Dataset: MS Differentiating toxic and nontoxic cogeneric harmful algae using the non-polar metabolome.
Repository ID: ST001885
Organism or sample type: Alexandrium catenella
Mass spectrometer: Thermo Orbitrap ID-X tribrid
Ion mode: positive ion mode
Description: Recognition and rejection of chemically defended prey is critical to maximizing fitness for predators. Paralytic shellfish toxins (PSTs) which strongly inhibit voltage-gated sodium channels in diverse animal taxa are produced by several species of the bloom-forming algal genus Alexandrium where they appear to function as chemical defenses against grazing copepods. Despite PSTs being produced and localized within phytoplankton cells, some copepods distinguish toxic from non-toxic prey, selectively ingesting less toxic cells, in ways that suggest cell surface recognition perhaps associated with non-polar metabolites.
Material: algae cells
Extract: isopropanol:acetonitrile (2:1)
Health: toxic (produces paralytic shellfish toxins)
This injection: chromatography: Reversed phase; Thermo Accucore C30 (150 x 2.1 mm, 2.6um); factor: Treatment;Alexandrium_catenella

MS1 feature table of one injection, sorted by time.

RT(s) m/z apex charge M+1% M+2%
108 692.416 1.9e6 1 46 9
108 680.425 1.3e6 1 33 7
108 724.451 9.4e5 1 35 9
108 664.385 8.5e5 1 51 9
108 785.504 6.4e5 1 41 -
108 741.478 6.0e5 1 34 -
108 768.477 5.1e5 1 34 14
108 829.530 4.3e5 1 51 -
108 769.509 4.2e5 1 31 -
108 476.358 4.2e5 1 28 -
108 873.556 4.0e5 1 31 -
108 708.411 9.6e5 1 42 14
108 680.379 5.9e5 1 44 -
108 812.504 3.5e5 1 30 -
109 544.363 2.2e6 1 33 7
109 612.411 1.2e6 1 35 6
110 326.378 3.6e5 1 30 -
110 746.526 3.5e5 1 41 -
110 564.389 1.6e6 1 37 5
110 702.500 6.8e5 1 34 8
111 658.474 1.2e6 1 36 10
111 522.463 5.0e5 1 28 -
112 448.291 3.5e6 1 23 4
112 614.447 2.4e6 1 30 6
112 520.384 1.8e6 1 28 -
112 403.233 9.7e5 1 23 -
112 854.584 8.3e5 1 39 12
112 425.215 7.5e5 1 22 -
112 490.338 7.2e5 1 26 -
112 284.331 6.7e5 1 24 -
112 574.326 5.0e5 1 27 -
112 898.610 4.8e5 1 64 16
112 494.432 3.5e5 1 35 -
112 570.421 2.8e6 1 33 7
112 810.558 9.1e5 1 48 13
112 426.358 6.0e5 1 26 -
112 363.289 3.5e5 1 22 -
113 526.395 2.9e6 1 30 4
113 766.531 1.2e6 1 42 12
113 554.426 5.0e5 1 23 -
113 482.369 1.5e6 1 29 -
113 722.505 1.2e6 1 45 9
113 510.400 5.2e5 1 31 -
113 644.494 3.5e5 - - -
114 508.447 1.8e6 1 29 5
114 678.479 1.3e6 1 34 8
114 512.356 7.2e5 1 38 -
114 466.374 5.2e5 1 22 -
114 626.426 3.6e5 1 40 -
114 641.188 2.5e6 1 44 13
114 422.348 5.6e5 1 25 -
114 712.442 5.4e5 1 43 12
114 418.353 5.0e5 1 27 -
114 701.246 4.0e5 1 47 -
115 634.453 1.3e6 1 32 7
115 590.426 1.3e6 1 32 4
116 546.400 1.0e6 1 32 -
116 438.343 8.5e5 1 27 16
116 581.399 6.7e5 1 38 -
116 468.389 4.6e5 - - -
116 804.568 4.3e5 1 36 -
117 607.183 1.8e6 1 37 12
117 360.363 7.7e5 1 26 -
117 391.263 7.7e5 1 33 -
117 685.251 7.2e5 1 44 17
117 402.358 6.0e5 1 30 -
117 647.175 5.5e5 1 45 19
117 625.193 5.1e5 1 47 14
117 502.374 9.2e5 1 32 -
117 556.384 8.9e5 1 32 -
117 760.542 8.5e5 1 41 8
117 458.348 6.3e5 1 22 -
118 716.516 1.8e6 1 37 8
118 394.316 7.4e5 1 20 -
118 442.353 4.3e5 1 29 -
118 629.347 4.2e5 - - -
118 672.489 2.8e6 1 38 7
118 414.321 2.8e6 1 27 -
118 456.368 1.6e6 1 25 -
118 505.393 1.1e6 - - -
118 470.384 1.1e6 1 28 -
118 325.358 5.8e5 1 31 -
118 369.264 3.6e5 - - -
119 337.237 5.1e5 1 22 -
120 746.563 6.5e5 - - -
120 590.390 5.9e5 1 29 -
120 678.427 4.7e5 - - -
120 790.589 3.8e5 - - -
120 1001.722 1.6e6 1 48 -
120 522.463 6.7e5 1 35 -
120 580.343 6.6e5 1 33 -
120 672.417 6.0e5 1 36 -
120 840.477 5.0e5 1 42 -
120 908.652 3.8e5 1 56 -
120 629.384 3.6e5 - - -
121 979.741 2.5e6 1 53 17
121 702.536 9.6e5 1 42 -
121 652.442 6.7e5 1 48 -
121 595.342 5.2e5 - - -
121 864.626 4.5e5 1 53 -
